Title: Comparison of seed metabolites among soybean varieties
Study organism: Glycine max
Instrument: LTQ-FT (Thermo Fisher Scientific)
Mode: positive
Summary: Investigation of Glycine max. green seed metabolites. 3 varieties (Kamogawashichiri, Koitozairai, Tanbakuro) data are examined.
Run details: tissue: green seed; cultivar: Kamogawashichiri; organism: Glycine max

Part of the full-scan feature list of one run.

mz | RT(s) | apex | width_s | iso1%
376.053 | 1835 | 1.1e3 | 63 | -
1102.619 | 1837 | 1.7e3 | 62 | -
198.185 | 1837 | 1.2e3 | 49 | -
945.374 | 1837 | 8.7e2 | 9 | -
1120.730 | 1839 | 3.9e3 | 212 | -
810.827 | 1841 | 1.4e3 | 61 | -
810.349 | 1841 | 1.4e3 | 71 | -
236.180 | 1841 | 9.7e2 | 44 | -
469.362 | 1841 | 9.0e2 | 18 | -
811.446 | 1841 | 8.4e2 | 26 | -
1132.700 | 1846 | 9.1e2 | 16 | 88
609.255 | 1849 | 4.3e3 | 141 | -
609.267 | 1849 | 2.0e3 | 94 | -
610.300 | 1849 | 9.9e2 | 24 | -
378.016 | 1852 | 2.1e3 | 18 | -
1139.701 | 1852 | 1.4e3 | 42 | -
709.481 | 1855 | 1.7e3 | 76 | -
1119.816 | 1855 | 1.6e3 | 126 | -
447.250 | 1855 | 1.5e3 | 39 | -
391.288 | 1855 | 1.4e3 | 37 | -
724.491 | 1855 | 1.0e3 | 31 | -
1139.745 | 1855 | 9.6e2 | 19 | 73
1119.858 | 1855 | 8.1e2 | 16 | -
1140.657 | 1857 | 4.8e3 | 79 | 44
1146.756 | 1857 | 1.6e3 | 34 | -
810.327 | 1857 | 1.2e3 | 63 | -
540.947 | 1860 | 3.3e3 | 61 | 51
1132.742 | 1860 | 2.5e3 | 53 | 73
1119.778 | 1860 | 1.9e3 | 61 | -
708.468 | 1860 | 1.6e3 | 48 | -
610.234 | 1860 | 9.9e2 | 40 | -
405.197 | 1860 | 9.0e2 | 24 | -
609.295 | 1862 | 3.6e3 | 233 | -
1045.487 | 1862 | 2.6e3 | 13 | 59
378.016 | 1862 | 2.3e3 | 26 | -
1123.705 | 1862 | 2.0e3 | 24 | -
1045.412 | 1862 | 1.8e3 | 13 | -
551.854 | 1862 | 1.7e3 | 57 | -
1045.598 | 1862 | 1.7e3 | 16 | 94
625.250 | 1862 | 1.1e3 | 26 | -
224.186 | 1862 | 1.0e3 | 27 | -
1140.702 | 1862 | 8.3e2 | 32 | -
726.509 | 1862 | 8.0e2 | 13 | -
1118.813 | 1865 | 2.6e3 | 112 | -
376.019 | 1865 | 2.6e3 | 57 | -
810.440 | 1865 | 2.5e3 | 90 | 77
235.173 | 1865 | 1.9e3 | 89 | -
1125.685 | 1865 | 1.4e3 | 53 | -
715.506 | 1865 | 1.1e3 | 32 | -
1121.731 | 1865 | 8.5e2 | 29 | -
625.276 | 1868 | 6.0e3 | 227 | -
811.920 | 1868 | 3.9e3 | 34 | -
249.206 | 1868 | 2.5e3 | 77 | -
810.895 | 1868 | 1.5e3 | 63 | -
1043.543 | 1870 | 7.6e3 | 13 | 84
1015.480 | 1870 | 5.3e3 | 13 | -
1131.559 | 1870 | 4.4e3 | 13 | 66
266.234 | 1870 | 1.4e3 | 29 | -
611.288 | 1870 | 1.2e3 | 55 | -
1015.623 | 1873 | 3.6e3 | 11 | 54
1073.552 | 1873 | 2.1e3 | 8 | -
378.046 | 1873 | 1.5e3 | 78 | -
715.521 | 1873 | 1.0e3 | 50 | -
1029.419 | 1876 | 2.4e3 | 19 | -
1029.383 | 1876 | 2.1e3 | 13 | -
610.259 | 1876 | 1.5e3 | 126 | -
1140.616 | 1876 | 9.5e2 | 42 | -
1046.554 | 1878 | 5.5e3 | 11 | 75
957.507 | 1878 | 3.8e3 | 11 | 84
514.747 | 1878 | 2.2e3 | 13 | -
376.019 | 1878 | 2.2e3 | 39 | -
1118.598 | 1878 | 9.2e2 | 18 | -
974.919 | 1881 | 3.4e3 | 23 | 69
707.465 | 1881 | 2.1e3 | 76 | -
470.357 | 1881 | 1.6e3 | 55 | -
811.419 | 1884 | 7.2e3 | 251 | -
1085.555 | 1884 | 5.6e3 | 18 | 63
564.338 | 1884 | 2.4e3 | 11 | -
714.484 | 1884 | 1.6e3 | 53 | 57
978.669 | 1884 | 1.4e3 | 21 | -
380.026 | 1884 | 9.9e2 | 48 | -
380.032 | 1886 | 8.6e3 | 17 | -
1139.654 | 1886 | 7.6e3 | 77 | -
714.502 | 1886 | 1.7e3 | 45 | -
1139.743 | 1886 | 1.2e3 | 13 | -
927.496 | 1889 | 8.4e3 | 12 | 41
469.354 | 1889 | 4.1e3 | 59 | -
529.300 | 1889 | 1.9e3 | 14 | -
626.279 | 1889 | 1.8e3 | 91 | -
224.185 | 1889 | 1.4e3 | 12 | -
715.535 | 1889 | 8.2e2 | 18 | -
975.169 | 1891 | 2.6e3 | 37 | -
930.541 | 1894 | 4.3e3 | 12 | -
456.745 | 1894 | 2.4e3 | 10 | -
635.417 | 1894 | 2.4e3 | 9 | -
893.348 | 1894 | 2.1e3 | 17 | -
269.063 | 1894 | 1.4e3 | 11 | -
877.305 | 1896 | 2.6e3 | 15 | -
646.138 | 1896 | 2.0e3 | 15 | -
714.572 | 1896 | 1.9e3 | 75 | -
188.017 | 1896 | 1.0e3 | 57 | -
644.112 | 1898 | 6.7e3 | 15 | 58
269.088 | 1898 | 5.8e3 | 15 | -
269.091 | 1898 | 3.3e3 | 13 | -
1494.501 | 1898 | 2.2e3 | 27 | -
1124.709 | 1898 | 2.0e3 | 35 | -
134.538 | 1898 | 2.0e3 | 15 | -
644.083 | 1898 | 1.6e3 | 20 | -
1102.580 | 1898 | 1.3e3 | 30 | -
1123.768 | 1898 | 9.9e2 | 63 | -
134.539 | 1900 | 7.7e3 | 11 | -
1123.677 | 1900 | 7.2e3 | 77 | 70
268.573 | 1900 | 4.1e3 | 11 | -
134.540 | 1900 | 4.1e3 | 13 | -
268.575 | 1900 | 4.0e3 | 9 | -
877.384 | 1900 | 3.0e3 | 13 | -
378.040 | 1900 | 2.7e3 | 13 | -
646.124 | 1900 | 2.6e3 | 24 | -
877.334 | 1900 | 2.5e3 | 13 | -
134.537 | 1900 | 2.3e3 | 11 | -
644.131 | 1900 | 1.7e3 | 20 | -
378.007 | 1900 | 1.1e3 | 23 | -
134.540 | 1902 | 5.3e3 | 11 | -
134.541 | 1902 | 2.7e3 | 11 | -
877.408 | 1902 | 2.4e3 | 18 | -
1029.458 | 1902 | 2.3e3 | 9 | -
1123.590 | 1902 | 1.4e3 | 15 | -
1102.789 | 1904 | 1.8e3 | 24 | -
810.395 | 1904 | 1.8e3 | 40 | -
714.484 | 1907 | 1.7e3 | 16 | -
714.587 | 1907 | 1.4e3 | 39 | -
810.851 | 1907 | 1.3e3 | 16 | -
811.376 | 1909 | 1.4e3 | 35 | -
974.919 | 1911 | 4.2e3 | 9 | -
715.522 | 1911 | 1.6e3 | 57 | -
1133.578 | 1914 | 4.1e3 | 9 | 71
540.613 | 1914 | 3.2e3 | 16 | 82
1132.741 | 1914 | 2.1e3 | 13 | -
304.639 | 1914 | 1.3e3 | 37 | -
316.284 | 1916 | 7.7e3 | 13 | 27
1061.557 | 1916 | 5.5e3 | 9 | -
376.019 | 1916 | 2.3e3 | 11 | -
316.278 | 1916 | 1.5e3 | 13 | -
316.286 | 1918 | 3.4e3 | 13 | -
542.741 | 1920 | 3.4e3 | 15 | 48
941.547 | 1920 | 3.3e3 | 15 | -
1086.683 | 1920 | 3.0e3 | 11 | 79
361.853 | 1920 | 2.6e3 | 15 | -
941.574 | 1920 | 2.6e3 | 13 | -
249.206 | 1920 | 1.8e3 | 15 | -
942.489 | 1920 | 1.8e3 | 15 | -
539.626 | 1920 | 1.6e3 | 15 | -
542.820 | 1920 | 1.4e3 | 20 | -
1085.155 | 1920 | 1.3e3 | 13 | -
1085.011 | 1920 | 1.2e3 | 15 | -
542.779 | 1922 | 7.5e3 | 13 | 43
379.038 | 1922 | 3.8e3 | 162 | -
1085.299 | 1922 | 3.0e3 | 15 | 59
378.016 | 1922 | 2.9e3 | 22 | -
1085.332 | 1922 | 2.9e3 | 15 | 135
1101.614 | 1922 | 2.8e3 | 55 | -
797.383 | 1922 | 1.9e3 | 13 | -
542.800 | 1922 | 1.9e3 | 20 | -
1085.220 | 1922 | 1.8e3 | 15 | -
1085.186 | 1922 | 1.8e3 | 15 | -
1086.335 | 1922 | 1.5e3 | 17 | -
361.846 | 1922 | 1.0e3 | 8 | -
542.730 | 1924 | 3.8e3 | 15 | 53
522.355 | 1924 | 3.1e3 | 44 | -
542.787 | 1924 | 3.0e3 | 17 | 46
398.724 | 1924 | 2.8e3 | 8 | -
1089.584 | 1924 | 2.2e3 | 15 | -
398.730 | 1924 | 2.1e3 | 8 | -
361.854 | 1924 | 2.1e3 | 13 | -
361.839 | 1924 | 2.0e3 | 8 | -
361.836 | 1924 | 1.9e3 | 15 | -
543.223 | 1924 | 1.8e3 | 13 | -
1086.723 | 1924 | 1.7e3 | 27 | 66
542.704 | 1924 | 1.2e3 | 13 | 102
542.805 | 1924 | 1.1e3 | 15 | -
361.859 | 1924 | 1.1e3 | 15 | -
542.696 | 1924 | 1.0e3 | 13 | -
797.405 | 1926 | 1.9e3 | 13 | -
1086.054 | 1926 | 1.5e3 | 13 | -
1085.799 | 1926 | 1.4e3 | 15 | 125
1087.418 | 1926 | 1.3e3 | 19 | -
379.031 | 1926 | 9.8e2 | 24 | -
1118.772 | 1928 | 2.4e3 | 51 | -
376.019 | 1928 | 1.9e3 | 15 | -
609.229 | 1928 | 1.2e3 | 58 | -
1155.558 | 1931 | 6.0e3 | 12 | 63
975.421 | 1931 | 3.0e3 | 40 | -
266.232 | 1931 | 2.1e3 | 15 | -
376.053 | 1931 | 1.3e3 | 44 | -
378.016 | 1933 | 2.2e3 | 17 | -
1101.645 | 1933 | 1.3e3 | 46 | -
1084.568 | 1933 | 1.2e3 | 23 | -
522.346 | 1933 | 9.6e2 | 26 | -
609.242 | 1933 | 9.0e2 | 15 | -
974.670 | 1935 | 3.8e3 | 24 | 94
609.295 | 1935 | 3.3e3 | 60 | -
485.287 | 1935 | 2.6e3 | 25 | -
1133.576 | 1935 | 2.6e3 | 13 | -
1124.682 | 1935 | 2.5e3 | 24 | -
1003.440 | 1935 | 2.3e3 | 18 | -
899.500 | 1935 | 2.0e3 | 10 | -
304.635 | 1935 | 1.4e3 | 49 | -
1139.654 | 1938 | 5.6e3 | 18 | 75
974.920 | 1938 | 3.4e3 | 31 | -
1132.742 | 1938 | 2.8e3 | 15 | 83
714.518 | 1938 | 2.6e3 | 27 | -
709.481 | 1938 | 2.6e3 | 18 | -
714.483 | 1938 | 1.7e3 | 23 | 54
811.921 | 1938 | 1.3e3 | 27 | -
405.197 | 1938 | 1.1e3 | 18 | -
188.017 | 1938 | 1.1e3 | 64 | -
610.284 | 1941 | 7.1e3 | 40 | -
1118.686 | 1941 | 3.4e3 | 36 | 64
469.354 | 1941 | 2.9e3 | 22 | -
235.183 | 1941 | 2.5e3 | 58 | -
707.465 | 1941 | 2.5e3 | 36 | -
551.352 | 1941 | 2.3e3 | 18 | -
1076.559 | 1941 | 2.2e3 | 10 | -
810.394 | 1941 | 1.8e3 | 26 | -
810.460 | 1941 | 1.6e3 | 40 | -
714.586 | 1941 | 1.4e3 | 29 | -
715.574 | 1941 | 1.3e3 | 19 | -
1117.545 | 1943 | 5.8e3 | 11 | 52
1118.641 | 1943 | 3.0e3 | 19 | 59
377.041 | 1943 | 2.7e3 | 50 | -
714.572 | 1943 | 1.6e3 | 29 | -
188.018 | 1943 | 1.2e3 | 49 | -
715.506 | 1943 | 1.1e3 | 41 | -
235.186 | 1943 | 9.7e2 | 51 | -
943.526 | 1946 | 3.7e3 | 11 | -
378.042 | 1946 | 2.1e3 | 48 | -
1003.191 | 1946 | 2.0e3 | 14 | -
1056.576 | 1949 | 7.1e3 | 17 | 62
378.016 | 1949 | 2.4e3 | 23 | -
378.029 | 1949 | 2.2e3 | 66 | -
1040.673 | 1949 | 1.9e3 | 11 | -
907.451 | 1949 | 1.5e3 | 17 | -
1040.446 | 1952 | 6.7e3 | 11 | -
1040.614 | 1952 | 4.6e3 | 14 | -
1040.505 | 1952 | 4.5e3 | 14 | -
1040.139 | 1952 | 4.4e3 | 15 | 170
900.498 | 1952 | 3.7e3 | 14 | -
519.757 | 1952 | 3.4e3 | 11 | 69
731.473 | 1952 | 3.4e3 | 17 | 55
761.471 | 1952 | 3.2e3 | 14 | 68
1040.641 | 1952 | 2.5e3 | 14 | 111
379.041 | 1952 | 2.5e3 | 22 | -
1041.482 | 1952 | 2.0e3 | 11 | -
1102.539 | 1952 | 1.7e3 | 58 | -
379.031 | 1952 | 1.1e3 | 35 | -
893.490 | 1955 | 8.5e3 | 19 | 66
967.021 | 1955 | 4.8e3 | 14 | -
889.496 | 1955 | 3.9e3 | 14 | 53
567.406 | 1955 | 2.7e3 | 14 | -
519.766 | 1955 | 2.1e3 | 11 | -
1056.060 | 1957 | 4.9e3 | 10 | -
907.535 | 1957 | 2.8e3 | 19 | -
376.019 | 1957 | 2.0e3 | 13 | -
761.490 | 1957 | 1.8e3 | 11 | -
1055.617 | 1960 | 1.9e3 | 15 | -
391.284 | 1962 | 2.8e3 | 114 | -
356.505 | 1962 | 2.4e3 | 21 | -
1069.177 | 1962 | 1.7e3 | 23 | -
535.223 | 1962 | 1.4e3 | 11 | -
1071.609 | 1964 | 4.0e3 | 8 | 41
534.801 | 1964 | 3.8e3 | 19 | -
534.745 | 1964 | 2.5e3 | 28 | -
1069.210 | 1964 | 2.3e3 | 26 | -
534.812 | 1964 | 2.1e3 | 23 | -
1069.823 | 1964 | 2.1e3 | 21 | -
1071.386 | 1964 | 1.8e3 | 6 | -
1071.730 | 1964 | 1.7e3 | 15 | -
724.492 | 1964 | 1.5e3 | 44 | -
1070.064 | 1964 | 1.3e3 | 21 | -
535.739 | 1964 | 1.2e3 | 19 | -
1070.921 | 1964 | 1.1e3 | 13 | -
535.264 | 1966 | 7.6e3 | 23 | -
1071.635 | 1966 | 5.6e3 | 21 | -
535.765 | 1966 | 2.3e3 | 19 | -
356.523 | 1966 | 2.1e3 | 17 | -
1215.614 | 1966 | 2.0e3 | 15 | 88
534.727 | 1969 | 3.3e3 | 23 | -
461.737 | 1969 | 2.0e3 | 15 | 66
1072.459 | 1969 | 1.5e3 | 21 | -
356.498 | 1969 | 1.4e3 | 19 | -
461.744 | 1969 | 1.3e3 | 13 | -
923.532 | 1971 | 7.6e3 | 15 | 56
923.557 | 1971 | 6.2e3 | 15 | 64
923.473 | 1971 | 5.3e3 | 15 | 67
534.753 | 1971 | 3.1e3 | 23 | -
461.750 | 1971 | 2.5e3 | 13 | 48
1071.694 | 1971 | 1.7e3 | 19 | -
1069.346 | 1973 | 5.5e3 | 26 | 161
1072.639 | 1973 | 1.5e3 | 21 | -
534.702 | 1973 | 1.4e3 | 19 | -
356.490 | 1973 | 1.1e3 | 15 | -
1069.316 | 1975 | 4.6e3 | 25 | 266
535.285 | 1975 | 3.7e3 | 8 | -
534.793 | 1975 | 3.6e3 | 23 | 29
535.775 | 1975 | 1.5e3 | 21 | -
356.520 | 1975 | 1.4e3 | 17 | -
1070.212 | 1975 | 1.3e3 | 23 | -
1069.051 | 1975 | 1.1e3 | 11 | -
356.516 | 1975 | 9.6e2 | 15 | -
534.735 | 1977 | 4.1e3 | 25 | 73
1070.348 | 1977 | 3.1e3 | 23 | 191
1070.317 | 1977 | 2.7e3 | 29 | 245
356.509 | 1977 | 2.0e3 | 17 | -
535.246 | 1977 | 1.8e3 | 21 | -
356.501 | 1977 | 1.7e3 | 21 | 92
1069.112 | 1977 | 1.6e3 | 6 | -
1069.860 | 1977 | 1.6e3 | 10 | 66
535.313 | 1977 | 1.5e3 | 17 | -
1069.145 | 1977 | 1.4e3 | 13 | -
534.711 | 1977 | 1.4e3 | 25 | 99
228.196 | 1979 | 2.8e3 | 19 | -
1212.777 | 1979 | 2.6e3 | 13 | -
535.254 | 1979 | 1.9e3 | 23 | -
1212.373 | 1979 | 1.7e3 | 13 | -
1104.706 | 1979 | 1.6e3 | 23 | -
1071.348 | 1979 | 1.6e3 | 28 | -
1494.496 | 1981 | 2.3e3 | 29 | -
378.015 | 1981 | 2.0e3 | 22 | -
715.540 | 1981 | 1.0e3 | 21 | -
1069.892 | 1981 | 9.9e2 | 19 | -
1085.520 | 1983 | 2.5e3 | 11 | -
1085.602 | 1983 | 2.2e3 | 15 | -
975.174 | 1983 | 2.1e3 | 18 | -
376.019 | 1983 | 2.0e3 | 28 | -
1118.644 | 1983 | 1.7e3 | 13 | -
1102.584 | 1983 | 1.6e3 | 31 | -
1055.543 | 1985 | 7.0e3 | 13 | 53
1248.081 | 1985 | 3.0e3 | 11 | -
266.233 | 1985 | 1.9e3 | 41 | -
980.159 | 1985 | 1.4e3 | 9 | -
1069.637 | 1988 | 5.7e3 | 9 | -
1031.542 | 1988 | 4.6e3 | 9 | -
1120.730 | 1988 | 4.3e3 | 32 | -
998.666 | 1988 | 3.1e3 | 16 | -
714.483 | 1988 | 2.6e3 | 43 | -
810.440 | 1988 | 2.3e3 | 50 | -
981.125 | 1988 | 2.0e3 | 21 | -
810.873 | 1988 | 1.8e3 | 45 | -
810.348 | 1988 | 1.4e3 | 16 | -
824.776 | 1990 | 6.8e3 | 21 | -
1124.681 | 1990 | 2.8e3 | 38 | -
378.016 | 1990 | 2.6e3 | 27 | -
811.920 | 1990 | 2.3e3 | 40 | -
378.029 | 1990 | 2.2e3 | 14 | -
380.023 | 1990 | 1.6e3 | 69 | -
679.326 | 1992 | 8.2e3 | 12 | 119
714.572 | 1992 | 3.1e3 | 36 | 55
784.691 | 1992 | 2.9e3 | 41 | 123
539.617 | 1992 | 2.5e3 | 29 | -
1118.773 | 1992 | 2.1e3 | 27 | -
610.259 | 1992 | 1.3e3 | 25 | -
784.977 | 1995 | 5.9e3 | 41 | -
785.178 | 1995 | 5.6e3 | 41 | -
980.658 | 1995 | 5.1e3 | 41 | -
1139.654 | 1995 | 4.8e3 | 21 | 71
539.625 | 1995 | 3.5e3 | 24 | -
469.354 | 1995 | 2.7e3 | 12 | -
784.327 | 1995 | 2.5e3 | 34 | -
980.123 | 1995 | 2.2e3 | 43 | -
709.482 | 1995 | 2.0e3 | 12 | -
980.254 | 1995 | 1.7e3 | 14 | -
773.469 | 1995 | 1.6e3 | 29 | -
378.045 | 1995 | 1.4e3 | 29 | -
784.734 | 1997 | 5.5e3 | 39 | -
980.725 | 1997 | 5.1e3 | 41 | -
785.132 | 1997 | 4.5e3 | 41 | -
784.997 | 1997 | 4.2e3 | 41 | -
784.374 | 1997 | 3.4e3 | 19 | 214
784.469 | 1997 | 3.0e3 | 31 | -
974.918 | 1997 | 2.7e3 | 28 | -
773.511 | 1997 | 2.6e3 | 29 | -
773.385 | 1997 | 2.4e3 | 17 | -
810.944 | 1997 | 1.8e3 | 58 | -
810.963 | 1997 | 1.7e3 | 17 | -
966.871 | 1997 | 1.6e3 | 22 | -
609.229 | 1997 | 1.6e3 | 26 | -
304.639 | 1997 | 1.5e3 | 26 | -
1030.720 | 2000 | 6.6e3 | 22 | -
784.932 | 2000 | 5.3e3 | 41 | -
392.372 | 2000 | 3.4e3 | 24 | -
784.290 | 2000 | 2.8e3 | 14 | -
785.091 | 2000 | 2.3e3 | 29 | -
392.472 | 2000 | 2.3e3 | 29 | -
980.224 | 2000 | 2.1e3 | 24 | -
980.308 | 2000 | 1.7e3 | 26 | -
773.913 | 2000 | 1.5e3 | 27 | -
784.775 | 2002 | 6.8e3 | 45 | -
982.191 | 2002 | 3.7e3 | 19 | -
215.850 | 2002 | 3.6e3 | 22 | -
784.815 | 2002 | 1.9e3 | 34 | 108
